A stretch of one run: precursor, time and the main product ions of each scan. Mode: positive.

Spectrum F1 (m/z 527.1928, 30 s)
intense (20-100%): 267.078. moderate (5-20%): 154.999 192.975 203.079 206.934 211.104 226.094 229.852 231.971 234.081 269.071 277.009 293.046 304.071 312.865 322.934 358.119 406.793.

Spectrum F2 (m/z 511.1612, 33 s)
intense (20-100%): 250.117 267.076 268.076. moderate (5-20%): 131.000 150.938 169.880 176.065 176.929 191.960 226.995 249.026 284.108 338.093 345.062 353.096 420.881 442.124 487.838.

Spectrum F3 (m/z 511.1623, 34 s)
intense (20-100%): 267.076 268.079. moderate (5-20%): 66.047 157.976 172.992 203.077 231.014 243.124 244.014 250.038 261.115 265.124 269.070 274.889 305.084 334.059 352.013 403.092.

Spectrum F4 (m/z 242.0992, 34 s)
intense (20-100%): 125.072 181.098. moderate (5-20%): 108.082 151.089 153.065 153.083 153.103 154.021 166.082 167.044 179.080 197.094 200.238 216.912 224.987 225.124 240.123 242.100.

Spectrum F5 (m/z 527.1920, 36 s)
intense (20-100%): 203.078 267.077 268.077. moderate (5-20%): 101.883 180.084 184.958 195.916 244.947 267.940 269.078 270.077 301.052 340.198 340.961 347.815 417.373 430.167 483.103.

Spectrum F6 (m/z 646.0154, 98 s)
intense (20-100%): 644.011. moderate (5-20%): 389.084 407.037 413.132 416.009 506.613 566.161 582.806 644.109 646.023. faint (0-5%): 283.107 351.022 353.010 397.156 477.062 539.894 612.811 643.675.

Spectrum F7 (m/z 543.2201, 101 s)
intense (20-100%): 283.106. moderate (5-20%): 214.119 256.045 279.204 281.107 284.109 285.110 317.081 318.938 333.053 343.027 345.000 351.089 361.055 391.102 425.945 465.956 515.105.

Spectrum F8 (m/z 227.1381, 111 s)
intense (20-100%): 181.095 227.136. moderate (5-20%): 69.998 113.965 125.071 126.056 141.062 151.053 153.065 153.098 154.081 154.107 170.915 173.105 179.026 199.143 201.949 211.125.

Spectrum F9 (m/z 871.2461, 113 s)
intense (20-100%): 333.049 349.023 351.019 352.022 353.015 611.131 612.146 644.009. moderate (5-20%): 158.198 252.035 283.100 352.122 392.054 460.515 596.874 613.139 645.021 658.021.

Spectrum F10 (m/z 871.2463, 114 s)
intense (20-100%): 351.017 611.133 644.007. moderate (5-20%): 257.951 333.060 349.016 349.040 350.006 352.021 353.017 359.237 451.951 452.158 538.879 570.097 609.161 672.903 674.017.

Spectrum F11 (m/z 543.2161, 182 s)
intense (20-100%): 283.103. moderate (5-20%): 140.987 167.083 181.964 247.129 284.107 285.125 297.066 301.101 307.115 319.109 324.139 326.024 337.140 338.141 351.018 408.909 411.130.

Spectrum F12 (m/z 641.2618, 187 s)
intense (20-100%): 211.142 225.029 229.000 237.032 283.083 293.850 301.083 303.084 369.138 403.169 407.066 431.124 449.145 457.963 554.097 558.589 572.154 636.604.

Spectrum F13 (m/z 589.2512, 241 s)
intense (20-100%): 306.120 307.124. moderate (5-20%): 153.038 171.079 267.114 303.749 306.168 306.670 308.121 312.005 322.085 329.144 331.047 403.129 405.087 451.102 555.174 558.030.

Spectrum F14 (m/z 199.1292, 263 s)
intense (20-100%): 199.130. moderate (5-20%): 109.030 109.066 109.086 122.957 123.010 124.106 124.962 129.055 138.974 154.068 160.044 160.986 170.139 174.972 183.132 195.113 197.129.

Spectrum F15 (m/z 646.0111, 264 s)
intense (20-100%): 644.010. moderate (5-20%): 95.080 154.940 160.104 245.112 291.235 299.073 322.834 331.268 405.163 465.845 555.137 643.917 644.160. faint (0-5%): 195.102 472.010 556.229 622.068.

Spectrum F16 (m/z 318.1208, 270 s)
intense (20-100%): 235.138 318.121. moderate (5-20%): 131.059 143.041 144.082 154.060 155.066 158.119 171.090 204.045 213.006 218.881 224.117 233.091 262.978 270.170 272.111 274.132.

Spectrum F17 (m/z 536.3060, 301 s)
intense (20-100%): 229.155 326.205. moderate (5-20%): 184.950 187.138 190.984 230.153 249.092 295.066 308.159 308.198 328.217 329.136 370.174 388.892 462.859 477.566 511.341 518.092.

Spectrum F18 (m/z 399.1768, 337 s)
intense (20-100%): 399.176. moderate (5-20%): 125.995 182.120 187.086 188.945 191.952 208.106 213.146 218.096 223.020 242.848 284.125 301.108 332.010 345.026 368.001 377.994 395.973.

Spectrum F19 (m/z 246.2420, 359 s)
intense (20-100%): 246.242. moderate (5-20%): 91.063 102.093 106.087 115.035 143.088 161.013 163.955 165.913 170.100 171.009 172.118 201.933 211.044 212.946 216.105 228.229 240.001.

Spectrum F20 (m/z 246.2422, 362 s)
intense (20-100%): 246.241. moderate (5-20%): 141.056 163.144 172.107 206.146 217.131 218.140 226.172 227.184. faint (0-5%): 103.096 106.086 139.885 149.143 174.053 198.190 208.171 230.959 235.135.

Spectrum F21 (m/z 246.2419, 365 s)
intense (20-100%): 208.167 226.179 246.241. moderate (5-20%): 110.098 121.103 163.150 164.159 175.141 180.176 181.155 181.175 182.179 190.174 198.185 199.189 209.154 227.181 228.185.

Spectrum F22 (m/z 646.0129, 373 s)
intense (20-100%): 644.010. moderate (5-20%): 214.081 214.879 220.912 221.006 288.919 310.199 418.056 438.175 462.838 472.139 474.197 484.192 600.576 612.226 636.699 643.867 646.020.

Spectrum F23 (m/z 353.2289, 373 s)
intense (20-100%): 353.229. moderate (5-20%): 95.090 129.023 140.139 145.095 155.066 159.062 167.047 172.092 177.061 193.099 203.084 205.030 217.117 222.089 223.127 247.076 257.093.

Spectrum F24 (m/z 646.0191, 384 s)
intense (20-100%): 644.010. moderate (5-20%): 131.000 160.041 211.145 227.113 247.186 424.183 435.205 494.181 500.214 527.281 545.173 552.708 556.926 615.817 643.345 643.930 644.124.

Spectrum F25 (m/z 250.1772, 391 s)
intense (20-100%): 250.177. moderate (5-20%): 105.071 105.949 106.080 119.082 125.091 131.002 150.065 151.006 160.991 163.114 190.108 198.215 207.109 207.141 217.055 219.154 232.952.

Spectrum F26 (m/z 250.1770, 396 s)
intense (20-100%): 250.178. moderate (5-20%): 92.069 97.990 130.064 131.004 133.063 149.073 149.907 164.111 165.803 195.063 209.082 211.076 215.150 215.176 217.070 244.913 248.171.

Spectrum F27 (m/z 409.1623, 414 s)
intense (20-100%): 409.163. moderate (5-20%): 95.059 116.962 121.060 127.073 190.051 197.142 213.117 215.185 259.217 278.895 283.037 283.107 286.065 292.852 355.116 405.095 407.255.

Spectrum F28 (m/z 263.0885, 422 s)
intense (20-100%): 139.013 149.025 186.006 195.012 204.020 209.030 223.045 237.058 251.075. moderate (5-20%): 102.992 121.000 130.008 140.021 158.011 168.002 196.019 241.936 251.023.

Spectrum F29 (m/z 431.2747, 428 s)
intense (20-100%): 431.273. moderate (5-20%): 119.087 120.087 123.081 166.970 173.048 179.780 203.112 211.073 214.934 245.077 268.152 315.222 318.098 330.267 396.275 429.143 429.242.

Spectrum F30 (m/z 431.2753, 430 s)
intense (20-100%): 431.275. moderate (5-20%): 123.078 169.062 188.143 193.086 204.921 231.918 233.021 246.074 259.067 294.699 302.061 338.244 375.224 386.165 390.840 411.179 429.201.

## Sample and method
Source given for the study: mixed oral bacterial isolates
MS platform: maXis
This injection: medium: SHI medium with sucrose; material: biofilm extract
Title: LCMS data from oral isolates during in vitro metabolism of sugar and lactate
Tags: oral bacteria
